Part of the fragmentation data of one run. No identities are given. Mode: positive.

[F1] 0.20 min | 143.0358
strong (>30%): 55.9339 60.9858 96.9605 102.0132 143.0332
medium (5-30%): 97.0280
weak (<5%): 87.9366 98.9665

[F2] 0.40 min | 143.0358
strong (>30%): 60.9863
medium (5-30%): 40.0306 41.0381 47.0115 51.0211 53.9382 55.9343 56.9417 59.0115

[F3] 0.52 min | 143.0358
strong (>30%): 102.0132 143.0331
medium (5-30%): 55.9343 60.9861 96.9604 97.0285
weak (<5%): 72.9372

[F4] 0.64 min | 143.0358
strong (>30%): 60.9860 102.0130 143.0338
medium (5-30%): 55.9338 69.0326 72.9847 85.0272 96.9605 97.0276 99.9823 124.9660
weak (<5%): 41.0377 125.0227

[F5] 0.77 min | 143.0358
strong (>30%): 60.9857 96.9606 102.0128 143.0331
medium (5-30%): 55.9340 69.0329 97.0269 113.0239 115.9588
weak (<5%): 84.9612

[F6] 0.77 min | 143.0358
strong (>30%): 55.9341 60.9854
medium (5-30%): 43.0165 43.9834 55.0162 57.9341
weak (<5%): 51.0226

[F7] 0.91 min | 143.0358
strong (>30%): 60.9857
medium (5-30%): 50.0144 53.9376 55.0177 55.9344 56.9419 68.9965

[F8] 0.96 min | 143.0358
strong (>30%): 55.9343 60.9858
medium (5-30%): 43.9832 56.9418
weak (<5%): 44.9905

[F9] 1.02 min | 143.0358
strong (>30%): 96.9609 102.0130 143.0333
medium (5-30%): 60.9864 69.0335 97.0300

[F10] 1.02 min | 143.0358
strong (>30%): 60.9858
medium (5-30%): 50.0145 52.0300 55.0177

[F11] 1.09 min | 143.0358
strong (>30%): 96.9609 102.0133 143.0342
medium (5-30%): 60.9859 69.0329 94.9645 97.9670 124.9658

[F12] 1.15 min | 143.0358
strong (>30%): 60.9857 102.0127 143.0331
medium (5-30%): 69.0333 96.9606 98.9694
weak (<5%): 41.0371 83.9392

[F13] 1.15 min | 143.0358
strong (>30%): 60.9860
medium (5-30%): 43.9828 51.0240 55.9336 69.9325 96.9584
weak (<5%): 41.0379 43.0170

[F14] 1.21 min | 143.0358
strong (>30%): 55.9342 60.9858
medium (5-30%): 43.9833 56.9431 56.9544
weak (<5%): 68.9960

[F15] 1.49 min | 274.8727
strong (>30%): 98.0810

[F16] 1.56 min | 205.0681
strong (>30%): 43.0164 83.0482 205.0693
medium (5-30%): 44.0472
weak (<5%): 96.0438

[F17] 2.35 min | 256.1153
strong (>30%): 152.0683 256.1152
medium (5-30%): 127.0372 130.0856 197.0927
weak (<5%): 62.0591 116.0687 124.9762

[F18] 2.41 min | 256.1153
strong (>30%): 130.0864 152.0689
medium (5-30%): 62.0592 94.9666 155.0793 197.0913 256.1136

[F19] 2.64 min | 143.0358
strong (>30%): 60.9856
medium (5-30%): 41.0378 42.0337 43.0165 43.9828 45.9785 55.9341 56.9642 67.0153 87.0057 97.0270

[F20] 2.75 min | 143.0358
strong (>30%): 96.9609 102.0130 143.0332
medium (5-30%): 55.9337 60.9859 69.0336 86.0137 102.9971 125.0718
weak (<5%): 102.1158

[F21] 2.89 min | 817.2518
strong (>30%): 112.0746 207.0069 278.0242 282.0202 382.0665 413.0652 414.0822 423.0862 436.0628 443.1030 551.1221 558.1379 608.1649 722.1925 781.2316 799.2446 800.2367 817.2526

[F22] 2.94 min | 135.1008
strong (>30%): 45.0329
medium (5-30%): 73.0654 81.0685

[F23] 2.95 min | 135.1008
strong (>30%): 45.0326
medium (5-30%): 41.0368 53.9390 55.9346 77.0382
weak (<5%): 57.0329

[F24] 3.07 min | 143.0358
strong (>30%): 102.0131 143.0333
medium (5-30%): 57.0327 60.9859 69.0332 75.0251 83.0114 96.9607 113.0219
weak (<5%): 55.9323 97.0667

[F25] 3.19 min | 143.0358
strong (>30%): 60.9859
medium (5-30%): 40.9863 41.0373 43.9831 51.0223

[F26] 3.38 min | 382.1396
strong (>30%): 130.0654
medium (5-30%): 158.0603 169.0746 213.1011 259.1070
weak (<5%): 183.0917

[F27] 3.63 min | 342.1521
strong (>30%): 152.0683 213.0737 342.1531
medium (5-30%): 130.0860 172.0718
weak (<5%): 72.0804 140.0675 153.0722

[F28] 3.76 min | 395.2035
strong (>30%): 72.0436 395.2045
medium (5-30%): 56.9476 70.0644 72.0888

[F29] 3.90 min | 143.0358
strong (>30%): 60.9864 102.0132 143.0332
medium (5-30%): 98.9724 113.0249 114.9955
weak (<5%): 81.9964 84.9583

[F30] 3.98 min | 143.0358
strong (>30%): 60.9855 102.0126 143.0331
medium (5-30%): 96.9615 97.0283 105.0333
weak (<5%): 43.0164 69.0310

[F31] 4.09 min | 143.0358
strong (>30%): 60.9856 102.0132 143.0332
medium (5-30%): 69.0327 96.9596 117.9327
weak (<5%): 41.0383 65.9639 102.0819

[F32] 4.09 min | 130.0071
strong (>30%): 55.9341 88.9812
medium (5-30%): 70.0276 74.0949 86.0178 112.0761 130.0097

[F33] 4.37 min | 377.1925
strong (>30%): 249.0887 359.1775 377.1917
medium (5-30%): 84.9582 120.0438 136.0044 211.1410 234.0417 316.7120 341.1698
weak (<5%): 323.1665

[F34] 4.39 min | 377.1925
strong (>30%): 96.9608 152.0345
medium (5-30%): 84.9619 97.0011 144.9724 179.0138 227.2651 377.1908
weak (<5%): 97.0112

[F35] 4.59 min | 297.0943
strong (>30%): 70.0645 105.0328 214.2359
medium (5-30%): 70.8730 137.2719

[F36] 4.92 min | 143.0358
strong (>30%): 102.0126 143.0330
medium (5-30%): 55.9330 60.9859 69.0329 96.9608 97.0289 128.0618

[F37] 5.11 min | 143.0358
strong (>30%): 102.0129 143.0340
medium (5-30%): 41.0374 55.9345 60.9851 69.0679 96.9610
weak (<5%): 61.0532 97.0252 102.1212

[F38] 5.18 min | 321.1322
strong (>30%): 321.1310
medium (5-30%): 199.1497 223.1476 234.1579 285.1819
weak (<5%): 83.0478 185.1278 223.1664 232.0353 239.0145 239.0356 261.1012 261.1180 267.1729 285.2151

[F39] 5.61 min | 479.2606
strong (>30%): 125.0582 169.1015 181.1021 204.8478 359.1830 377.1956 479.2668
medium (5-30%): 58.0660 158.1093 173.1308 246.0856 341.1686 375.0655 377.2570 456.2152

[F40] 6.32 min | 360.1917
strong (>30%): 128.1071 156.1020
medium (5-30%): 86.0963

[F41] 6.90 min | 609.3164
strong (>30%): 100.1125 146.1163
medium (5-30%): 44.0480 90.0328 120.0440 128.1074 144.1004 186.1025 284.1066 388.1494 406.1708

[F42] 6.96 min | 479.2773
strong (>30%): 464.2540
medium (5-30%): 151.0724 180.1111 277.1766 277.8848 281.1140 314.2440 391.2237 405.2137 418.2451 420.0490 421.2341 447.2503 479.2786
weak (<5%): 461.7553

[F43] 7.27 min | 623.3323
strong (>30%): 160.1331 623.3326
medium (5-30%): 114.1271 565.2894

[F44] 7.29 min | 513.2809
strong (>30%): 151.0725 495.2747 513.2805
medium (5-30%): 114.1288 179.1031 223.1339

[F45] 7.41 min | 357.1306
strong (>30%): 357.1302
medium (5-30%): 86.0954 174.0527 273.0386 299.0167
weak (<5%): 154.0943 287.0719 330.3413

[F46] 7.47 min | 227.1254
strong (>30%): 55.0538 72.9366 141.0711 184.2216
medium (5-30%): 55.0690 151.9270

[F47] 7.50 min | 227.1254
strong (>30%): 165.0693 210.1299
medium (5-30%): 127.9120 165.0947

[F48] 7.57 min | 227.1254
strong (>30%): 57.0695 117.0704 199.1355
medium (5-30%): 105.0690

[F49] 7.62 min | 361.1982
strong (>30%): 54.9853
medium (5-30%): 72.3062 145.1037 278.3744 299.1951

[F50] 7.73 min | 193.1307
strong (>30%): 87.5319 193.1308

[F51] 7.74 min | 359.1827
strong (>30%): 120.0814 167.0710
medium (5-30%): 204.8275
weak (<5%): 115.7428

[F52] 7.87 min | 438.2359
strong (>30%): 195.1097
medium (5-30%): 247.1437 408.2611 438.2377

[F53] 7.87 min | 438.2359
strong (>30%): 195.1103
medium (5-30%): 196.1105 266.1111 289.0040
weak (<5%): 197.0690

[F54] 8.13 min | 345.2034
strong (>30%): 345.1984
medium (5-30%): 219.6064 302.6172

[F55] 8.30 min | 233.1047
strong (>30%): 43.0171 81.0729 130.9222 199.0528

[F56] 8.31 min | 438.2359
strong (>30%): 195.1085 222.1165
medium (5-30%): 140.0676
weak (<5%): 195.1621

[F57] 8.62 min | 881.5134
strong (>30%): 452.2509
medium (5-30%): 195.1097 881.5117

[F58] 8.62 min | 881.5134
strong (>30%): 195.1103 452.2508
medium (5-30%): 280.1311

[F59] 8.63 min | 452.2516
strong (>30%): 195.1104
medium (5-30%): 280.1315 452.2520

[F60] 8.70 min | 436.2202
strong (>30%): 86.0961 128.0364 195.1113 264.1000 281.1246 375.1611
medium (5-30%): 128.0830 139.9542 181.0881 198.1274

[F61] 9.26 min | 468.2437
strong (>30%): 195.1107 468.2470
medium (5-30%): 211.0842 235.1058
weak (<5%): 237.1222

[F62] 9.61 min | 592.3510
strong (>30%): 160.1338 592.3484
medium (5-30%): 114.1279 161.1367 375.1791
weak (<5%): 115.1312 357.1681 374.1756 415.2101 433.2207 534.3043

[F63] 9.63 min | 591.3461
strong (>30%): 160.1348 591.3472
medium (5-30%): 114.1277 356.1648 374.1754 414.2066 432.2173 533.3018

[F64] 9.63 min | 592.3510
strong (>30%): 114.1279 160.1337 161.1365
medium (5-30%): 115.1312 160.1969 357.1685 375.1787

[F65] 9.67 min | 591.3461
strong (>30%): 114.1286 160.1349
medium (5-30%): 356.1650 374.1758
weak (<5%): 72.0806 172.0755

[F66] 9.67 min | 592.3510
strong (>30%): 160.1335 592.3491
medium (5-30%): 114.1276 161.1365 375.1789
weak (<5%): 357.1687 415.2104 433.2208 534.3052

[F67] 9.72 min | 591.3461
strong (>30%): 160.1342 591.3463
medium (5-30%): 114.1277 356.1653 374.1759 414.2070 432.2178 533.3022

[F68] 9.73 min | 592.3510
strong (>30%): 114.1277 160.1335 161.1367
medium (5-30%): 115.1314 375.1786
weak (<5%): 357.1688

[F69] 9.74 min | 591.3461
strong (>30%): 160.1340 591.3461
medium (5-30%): 114.1278 374.1762 414.2069 432.2181
weak (<5%): 160.1970 356.1650 533.3022

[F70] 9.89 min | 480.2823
strong (>30%): 195.1103 434.2422 480.2833
medium (5-30%): 308.1631

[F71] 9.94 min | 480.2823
strong (>30%): 195.1099 434.2416 480.2829
medium (5-30%): 308.1618
weak (<5%): 309.1691

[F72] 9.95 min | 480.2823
strong (>30%): 80.0097 81.0693 86.0953
medium (5-30%): 128.1060 136.0719 263.1157 308.1606 336.4025 374.2192 434.2420 434.8851 435.2459

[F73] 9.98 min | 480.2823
strong (>30%): 195.1099 308.1620
medium (5-30%): 434.2393 480.2798
weak (<5%): 178.0832

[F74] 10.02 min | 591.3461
strong (>30%): 160.1330 591.3431
medium (5-30%): 114.1265 356.1653 533.3023
weak (<5%): 374.1747 414.2063

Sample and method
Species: Aspergillus section Flavi
MS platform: Agilent Quadrupole Time-of-Flight LC/MS
Material: agar culture plugs
Extract: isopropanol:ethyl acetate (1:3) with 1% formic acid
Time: 7 days
Medium: Czapek yeast agar (CYA)
Data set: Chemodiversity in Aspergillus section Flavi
